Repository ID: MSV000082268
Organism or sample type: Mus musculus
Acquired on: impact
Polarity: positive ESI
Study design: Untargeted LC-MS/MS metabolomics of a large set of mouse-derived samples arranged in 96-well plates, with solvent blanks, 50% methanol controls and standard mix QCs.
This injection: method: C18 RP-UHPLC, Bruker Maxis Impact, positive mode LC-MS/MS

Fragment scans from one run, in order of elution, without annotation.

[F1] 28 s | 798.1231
{"ms2": {"160.075": 1000,"161.077": 82,"177.101": 163,"622.028": 216}}

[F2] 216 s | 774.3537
{"ms2": {"86.096": 103,"132.101": 55,"143.078": 99,"158.044": 248,"203.064": 80,"231.061": 339,"273.070": 386,"300.149": 60,"324.087": 61,"360.103": 126,"370.090": 68,"388.099": 1000,"389.102": 253,"390.104": 73,"455.177": 73,"473.188": 317,"474.193": 68,"483.169": 64,"501.182": 468,"502.185": 212,"572.222": 415,"573.219": 129,"644.246": 54}}

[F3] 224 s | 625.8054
{"ms2": {"477.988": 50,"540.007": 77,"541.010": 83,"622.030": 521,"623.033": 1000,"624.035": 158}}

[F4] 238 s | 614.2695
{"ms2": {"126.022": 57,"148.003": 340,"319.251": 76,"320.244": 52,"337.253": 324,"338.258": 115,"395.256": 285,"462.267": 1000,"463.264": 181,"464.267": 92,"480.281": 184,"481.285": 92,"484.247": 437,"485.253": 130,"498.283": 102,"502.256": 378,"503.260": 56,"520.269": 462,"521.272": 54,"536.237": 129,"537.234": 58,"538.237": 52,"554.250": 130}}

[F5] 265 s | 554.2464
{"ms2": {"536.240": 136,"554.245": 1000}}

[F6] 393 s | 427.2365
{"ms2": {"283.111": 62,"317.178": 159,"318.187": 67,"335.189": 1000,"336.194": 216,"351.165": 55,"353.201": 843,"354.203": 149}}

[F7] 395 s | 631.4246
{"ms2": {"317.179": 182,"318.182": 44,"335.190": 1000,"336.193": 221,"353.200": 791,"354.203": 173}}

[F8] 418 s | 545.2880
{"ms2": {"88.039": 74,"98.983": 50,"120.966": 148,"155.012": 48,"173.022": 81,"176.993": 51,"189.987": 47,"195.002": 95,"207.999": 305,"210.971": 52,"308.948": 56,"326.953": 49,"341.304": 871,"342.307": 148,"364.964": 90,"381.302": 90,"443.252": 224,"444.260": 50,"459.221": 68,"461.264": 1000,"462.269": 242,"477.229": 474,"478.236": 188,"495.247": 213,"496.258": 47,"534.250": 53}}

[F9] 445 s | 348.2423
{"ms2": {"109.102": 45,"112.029": 96,"121.101": 58,"131.001": 266,"149.012": 261,"167.023": 106,"223.049": 125,"230.135": 60,"237.222": 43,"293.180": 205,"311.189": 1000,"312.193": 178,"329.201": 737,"330.204": 124}}

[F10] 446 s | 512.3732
{"ms2": {"112.029": 167,"121.033": 45,"121.102": 53,"131.002": 115,"135.118": 61,"149.012": 98,"167.021": 61,"193.117": 130,"219.212": 54,"223.049": 175,"230.135": 590,"237.221": 71,"239.140": 50,"293.178": 146,"311.189": 734,"311.258": 103,"312.193": 132,"329.200": 604,"330.202": 81,"348.243": 1000,"348.743": 455,"349.244": 110,"367.212": 97,"385.224": 103}}

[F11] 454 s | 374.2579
{"ms2": {"81.071": 41,"95.086": 96,"109.101": 54,"112.029": 183,"131.001": 335,"149.012": 470,"167.022": 172,"197.120": 56,"223.050": 101,"263.235": 78,"319.193": 207,"320.196": 45,"337.205": 1000,"338.208": 167,"355.215": 134}}

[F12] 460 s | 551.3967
{"ms2": {"131.001": 79,"149.012": 195,"167.023": 115,"197.120": 329,"206.125": 254,"243.143": 171,"263.238": 81,"319.194": 114,"337.205": 729,"337.275": 72,"338.206": 128,"355.217": 103,"374.258": 1000,"374.761": 372,"375.261": 135,"393.228": 55}}

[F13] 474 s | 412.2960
{"ms2": {"293.180": 44,"311.187": 122,"329.200": 90,"376.317": 1000,"377.320": 247}}

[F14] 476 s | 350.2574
{"ms2": {"109.101": 40,"112.028": 201,"131.001": 227,"149.012": 424,"167.022": 254,"223.048": 179,"295.190": 119,"313.205": 530,"314.210": 74,"331.216": 1000,"332.221": 177,"333.219": 49}}

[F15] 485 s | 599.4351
{"ms2": {"319.195": 234,"320.199": 49,"337.205": 1000,"338.208": 238,"355.215": 159}}

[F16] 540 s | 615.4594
{"ms2": {"317.206": 25,"318.211": 28,"329.241": 71,"335.219": 346,"336.222": 59,"613.448": 43,"615.459": 1000}}

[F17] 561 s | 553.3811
{"ms2": {"550.628": 448,"551.632": 226,"553.382": 1000}}

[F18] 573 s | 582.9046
{"ms2": {"558.016": 56,"582.902": 1000}}

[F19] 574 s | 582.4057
{"ms2": {"582.403": 1000,"582.903": 535}}

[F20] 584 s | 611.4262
{"ms2": {"611.422": 1000,"611.924": 647}}

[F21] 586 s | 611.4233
{"ms2": {"611.424": 1000}}

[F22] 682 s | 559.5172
{"ms2": {"158.965": 20,"559.517": 1000}}

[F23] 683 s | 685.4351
{"ms2": {"685.307": 9,"685.435": 1000,"685.652": 6}}

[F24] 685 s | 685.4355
{"ms2": {"158.964": 27,"685.434": 1000}}

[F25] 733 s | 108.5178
{"ms2": {"57.937": 1000,"72.938": 147,"74.936": 123,"87.004": 158,"88.005": 435,"90.946": 110,"92.948": 174,"97.011": 981,"98.962": 196,"99.948": 478,"101.948": 597,"102.957": 488,"106.015": 274}}
